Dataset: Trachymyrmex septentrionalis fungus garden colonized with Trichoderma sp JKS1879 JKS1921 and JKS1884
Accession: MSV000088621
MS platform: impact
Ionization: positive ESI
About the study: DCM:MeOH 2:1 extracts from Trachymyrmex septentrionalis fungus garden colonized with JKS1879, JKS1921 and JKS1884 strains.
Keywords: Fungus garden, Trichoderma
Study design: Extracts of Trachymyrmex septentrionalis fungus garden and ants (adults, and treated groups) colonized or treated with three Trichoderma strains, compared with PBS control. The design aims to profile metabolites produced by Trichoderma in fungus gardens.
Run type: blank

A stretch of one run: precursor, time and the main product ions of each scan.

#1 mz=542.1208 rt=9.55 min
Ion m/z	542.120	539.621	538.619	301.062	301.330	300.326	300.059	303.059	167.057	302.058	419.024	149.049	227.039	169.055	299.059	304.059	302.022	168.059	150.053	418.033	361.016	287.014	346.967
Abundance	9999	1054	745	455	320	255	221	197	187	185	166	154	132	122	114	113	101	99	94	89	87	87	84

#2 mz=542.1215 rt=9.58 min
Ion m/z	542.122	538.614	539.619	300.325	301.330	311.291	302.057	312.299	285.335	302.332	300.064	540.533	301.049	500.294	167.058	242.090	537.614	154.025	299.067	274.279	131.084	162.139	205.048	473.857	168.054	221.056	300.286
Abundance	9999	5984	4186	2053	1486	1021	802	746	664	572	526	506	500	490	434	424	388	363	363	352	337	332	332	332	322	296	281

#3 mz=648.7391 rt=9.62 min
Ion m/z	648.735	646.718	592.675	340.391	551.318	240.264	285.324	197.012	422.430	167.107	355.247	621.963	328.288	341.396
Abundance	9999	1334	824	708	420	339	339	334	329	313	308	303	268	268

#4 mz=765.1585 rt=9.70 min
Ion m/z	765.158	223.065	355.070	299.062	357.069	356.067	300.063	373.093	301.059	224.064	225.048	285.009	431.085	358.067	359.022	302.064	303.023	360.038	375.077	376.078	227.037	374.084	226.037	372.091	282.051	361.025	364.023	371.102	430.078	228.046	226.063	429.079	298.086	297.097	120.977	168.062
Abundance	9999	2230	1887	1787	1379	1256	1030	820	808	753	753	608	529	517	500	457	431	431	395	386	365	345	322	303	269	231	229	217	215	212	207	200	198	181	176	176

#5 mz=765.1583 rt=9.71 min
Ion m/z	765.158	355.066	223.065	300.059	301.062	299.060	225.058	356.071	357.067	167.059	360.029	374.091	224.064	373.093	282.049	361.032	285.014	287.007	303.019	371.090	297.085	432.079	372.110	430.086	305.017	225.010	286.010	236.159	302.056	226.044	431.092	359.040	415.051	270.976	109.110	283.040
Abundance	9999	1870	1660	1583	1501	1482	1461	1457	1251	1020	793	778	701	640	632	607	591	526	490	441	409	397	384	373	356	352	348	328	320	308	308	287	279	275	271	263

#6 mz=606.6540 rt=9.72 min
Ion m/z	606.654	296.333	323.334	284.329	352.395	590.661	324.325	591.667	267.265	604.669	282.303	297.331	310.344	353.366	338.378	310.311	165.166	107.089	123.120	340.396	588.656	300.322	328.351	356.395	298.343	268.273	219.211	312.348	135.013	560.596	604.634	239.126	590.604	158.968	407.054	212.060
Abundance	9999	3064	1981	1433	1404	1315	1130	1094	886	833	827	785	571	547	535	523	500	494	488	488	482	470	470	470	464	422	405	393	387	381	381	369	369	363	363	351

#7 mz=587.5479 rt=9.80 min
Ion m/z	587.551	340.390	296.336	124.094	159.119	262.216	191.071	293.183	292.179
Abundance	9999	698	530	420	378	378	352	289	283

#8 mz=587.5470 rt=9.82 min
Ion m/z	587.545	340.383	585.577	284.333
Abundance	9999	254	235	169

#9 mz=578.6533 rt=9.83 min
Ion m/z	578.656	300.327	324.358	325.368	326.376	576.641	301.339	268.300	271.319	239.248	352.393	327.386	296.337	282.309	576.421	391.296	357.399	119.090	95.081	310.310	270.321	335.157	338.373	223.058	326.342	548.620	254.284	328.363
Abundance	9999	2993	1532	992	810	800	795	784	743	587	462	457	442	431	410	384	343	332	327	317	301	301	291	280	280	280	275	275

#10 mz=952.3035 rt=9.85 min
Ion m/z	541.121	542.123	467.104	433.075	543.116	615.141	429.090	468.099	435.067	507.098	223.068	355.078	616.134	617.137	357.066	359.037	356.067	434.081	545.129	371.096	211.022	300.056	225.046	544.127	541.030	360.055	285.040	373.084	299.069	543.065	589.475	469.106	167.061	221.090	429.222	239.092
Abundance	9999	5126	4619	3498	3498	2352	2049	2016	1869	1765	1584	1456	1417	1218	1160	1134	1031	1031	992	973	928	806	754	734	676	619	599	580	573	567	541	535	528	522	509	503

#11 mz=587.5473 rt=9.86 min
Ion m/z	587.550	558.008	296.322	284.332	112.126	282.334	586.041	181.087	585.501	520.294
Abundance	9999	372	334	270	232	232	228	204	197	193

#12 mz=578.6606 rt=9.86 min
Ion m/z	578.656	300.327	270.315	282.315	576.651	326.378	268.298	109.106	284.337	296.327	295.303	352.399	324.368	282.281	301.330	269.305	239.239	576.421	123.054	328.351	342.379	123.120	216.097	329.367	338.372	404.298	165.089	562.630	296.282	242.285	273.299	562.592
Abundance	9999	2556	2240	1742	1156	952	886	809	657	637	621	621	606	560	494	453	433	372	351	351	336	326	326	321	300	300	295	290	285	280	275	270
